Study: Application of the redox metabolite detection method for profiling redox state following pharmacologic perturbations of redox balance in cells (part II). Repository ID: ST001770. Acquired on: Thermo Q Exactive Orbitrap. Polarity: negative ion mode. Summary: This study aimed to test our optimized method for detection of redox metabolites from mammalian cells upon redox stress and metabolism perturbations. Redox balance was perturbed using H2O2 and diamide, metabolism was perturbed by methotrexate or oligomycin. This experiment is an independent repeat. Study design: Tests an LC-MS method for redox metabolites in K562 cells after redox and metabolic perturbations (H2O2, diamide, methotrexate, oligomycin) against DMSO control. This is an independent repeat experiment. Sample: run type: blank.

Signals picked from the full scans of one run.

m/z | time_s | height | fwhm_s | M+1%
119.050 | 1191 | 1.4e4 | 9 | -
288.920 | 1191 | 1.3e4 | 28 | -
126.020 | 1194 | 2.2e4 | 66 | -
240.144 | 1194 | 1.9e4 | 7 | -
223.077 | 1194 | 1.7e4 | 6 | -
142.051 | 1194 | 1.7e4 | 26 | -
176.936 | 1194 | 1.5e4 | 11 | -
234.933 | 1194 | 1.5e4 | 7 | -
272.922 | 1194 | 1.5e4 | 10 | -
344.854 | 1196 | 2.2e4 | 19 | -
74.025 | 1196 | 1.9e4 | 39 | -
308.883 | 1196 | 1.7e4 | 27 | -
121.066 | 1196 | 1.7e4 | 33 | -
133.014 | 1196 | 1.6e4 | 11 | -
156.067 | 1196 | 1.6e4 | 13 | -
341.868 | 1196 | 1.6e4 | 9 | -
150.002 | 1198 | 2.5e4 | 33 | -
258.892 | 1198 | 1.9e4 | 13 | -
428.825 | 1198 | 1.5e4 | 9 | -
82.030 | 1198 | 1.5e4 | 35 | -
119.035 | 1198 | 1.4e4 | 35 | -
156.949 | 1198 | 1.4e4 | 11 | -
155.072 | 1200 | 2.5e4 | 66 | -
238.889 | 1200 | 2.0e4 | 14 | -
182.931 | 1200 | 1.5e4 | 13 | -
216.935 | 1202 | 2.7e4 | 20 | -
207.103 | 1202 | 1.8e4 | 9 | -
145.014 | 1202 | 1.6e4 | 50 | -
228.205 | 1202 | 1.6e4 | 25 | -
249.171 | 1202 | 1.6e4 | 10 | -
265.148 | 1202 | 1.5e4 | 36 | -
245.039 | 1202 | 1.4e4 | 24 | -
362.855 | 1204 | 1.6e4 | 18 | -
290.030 | 1205 | 2.3e4 | 19 | -
292.906 | 1205 | 2.0e4 | 9 | -
235.905 | 1205 | 1.7e4 | 13 | -
166.015 | 1205 | 1.6e4 | 15 | -
262.153 | 1205 | 1.6e4 | 31 | -
352.865 | 1205 | 1.5e4 | 15 | -
278.941 | 1205 | 1.4e4 | 11 | -
166.041 | 1207 | 2.1e4 | 53 | -
410.825 | 1207 | 1.7e4 | 5 | -
72.970 | 1207 | 1.6e4 | 11 | -
194.906 | 1207 | 1.5e4 | 28 | -
330.881 | 1207 | 1.5e4 | 10 | -
291.896 | 1209 | 2.3e4 | 12 | -
163.077 | 1209 | 1.8e4 | 13 | -
275.013 | 1209 | 1.6e4 | 16 | -
201.113 | 1209 | 1.5e4 | 11 | -
259.920 | 1211 | 1.8e4 | 4 | -
136.950 | 1211 | 1.7e4 | 39 | -
174.966 | 1211 | 1.6e4 | 15 | -
303.903 | 1211 | 1.5e4 | 11 | -
160.062 | 1211 | 1.5e4 | 13 | -
139.077 | 1211 | 1.4e4 | 9 | -
482.826 | 1211 | 1.3e4 | 19 | -
127.004 | 1213 | 2.0e4 | 11 | -
394.966 | 1213 | 1.9e4 | 9 | -
93.001 | 1213 | 1.6e4 | 39 | -
342.873 | 1213 | 1.6e4 | 18 | -
113.036 | 1213 | 1.5e4 | 31 | -
93.018 | 1213 | 1.4e4 | 18 | -
141.056 | 1215 | 1.7e4 | 24 | -
156.949 | 1215 | 1.6e4 | 18 | -
145.087 | 1215 | 1.6e4 | 18 | -
154.947 | 1215 | 1.6e4 | 11 | -
280.874 | 1215 | 1.5e4 | 33 | -
83.014 | 1215 | 1.4e4 | 11 | -
164.036 | 1215 | 1.4e4 | 11 | -
251.148 | 1215 | 1.4e4 | 7 | -
406.903 | 1215 | 1.3e4 | 4 | -
177.129 | 1218 | 1.9e4 | 15 | -
105.056 | 1218 | 1.9e4 | 15 | -
190.943 | 1218 | 1.6e4 | 22 | -
353.877 | 1218 | 1.4e4 | 10 | -
355.188 | 1218 | 1.4e4 | 11 | -
348.876 | 1218 | 1.3e4 | 15 | -
152.989 | 1218 | 1.3e4 | 13 | -
166.015 | 1220 | 1.9e4 | 18 | -
97.030 | 1220 | 1.6e4 | 13 | -
330.871 | 1220 | 1.5e4 | 14 | -
322.898 | 1220 | 1.5e4 | 35 | -
173.118 | 1220 | 1.4e4 | 24 | -
294.924 | 1220 | 1.4e4 | 7 | -
284.268 | 1220 | 1.3e4 | 7 | -
126.031 | 1222 | 2.1e4 | 70 | -
192.920 | 1222 | 1.8e4 | 35 | -
149.010 | 1222 | 1.6e4 | 20 | -
436.833 | 1222 | 1.5e4 | 4 | -
428.826 | 1222 | 1.5e4 | 12 | -
158.082 | 1222 | 1.3e4 | 9 | -
114.020 | 1224 | 2.6e4 | 20 | -
199.983 | 1224 | 1.5e4 | 11 | -
366.889 | 1224 | 1.4e4 | 33 | -
278.941 | 1224 | 1.3e4 | 22 | -
207.103 | 1226 | 1.6e4 | 37 | -
151.077 | 1226 | 1.5e4 | 44 | -
354.891 | 1226 | 1.5e4 | 7 | -
406.903 | 1226 | 1.3e4 | 13 | -
227.129 | 1226 | 1.3e4 | 7 | -
211.134 | 1229 | 1.8e4 | 18 | -
224.948 | 1229 | 1.7e4 | 15 | -
353.876 | 1229 | 1.6e4 | 11 | -
214.934 | 1229 | 1.5e4 | 22 | -
177.129 | 1231 | 1.8e4 | 18 | -
141.020 | 1231 | 1.5e4 | 22 | -
149.061 | 1231 | 1.4e4 | 24 | -
341.869 | 1231 | 1.3e4 | 9 | -
96.977 | 1233 | 2.8e4 | 22 | -
173.082 | 1233 | 2.3e4 | 13 | -
150.002 | 1233 | 2.2e4 | 37 | -
93.018 | 1233 | 2.2e4 | 20 | -
153.031 | 1233 | 1.7e4 | 11 | -
141.056 | 1233 | 1.7e4 | 15 | -
500.817 | 1233 | 1.5e4 | 20 | -
152.927 | 1233 | 1.5e4 | 18 | -
156.949 | 1233 | 1.4e4 | 11 | -
123.056 | 1235 | 2.2e4 | 64 | -
370.873 | 1235 | 2.0e4 | 8 | -
123.902 | 1235 | 2.0e4 | 22 | -
72.993 | 1235 | 2.0e4 | 18 | -
82.030 | 1235 | 1.7e4 | 28 | -
160.910 | 1235 | 1.3e4 | 9 | -
127.004 | 1237 | 2.0e4 | 35 | -
336.868 | 1237 | 1.8e4 | 23 | -
158.976 | 1237 | 1.8e4 | 20 | -
342.873 | 1237 | 1.3e4 | 8 | -
187.061 | 1240 | 2.3e4 | 28 | -
312.915 | 1240 | 2.1e4 | 18 | -
322.897 | 1240 | 1.6e4 | 9 | -
235.904 | 1240 | 1.4e4 | 10 | -
247.170 | 1240 | 1.3e4 | 9 | -
227.916 | 1242 | 1.9e4 | 11 | -
259.920 | 1242 | 1.8e4 | 7 | -
279.233 | 1242 | 1.4e4 | 10 | -
167.038 | 1242 | 1.3e4 | 9 | -
192.920 | 1244 | 2.1e4 | 13 | -
163.077 | 1244 | 1.9e4 | 18 | -
199.134 | 1244 | 1.8e4 | 28 | -
201.114 | 1244 | 1.6e4 | 13 | -
159.103 | 1246 | 1.8e4 | 33 | -
173.118 | 1246 | 1.4e4 | 9 | -
126.020 | 1248 | 2.1e4 | 9 | -
119.035 | 1248 | 1.8e4 | 26 | -
282.252 | 1248 | 1.4e4 | 7 | -
125.061 | 1251 | 1.8e4 | 20 | -
159.030 | 1251 | 1.6e4 | 15 | -
248.973 | 1253 | 2.8e4 | 10 | -
253.217 | 1253 | 1.8e4 | 9 | -
296.883 | 1253 | 1.6e4 | 11 | -
342.873 | 1257 | 1.8e4 | 8 | -
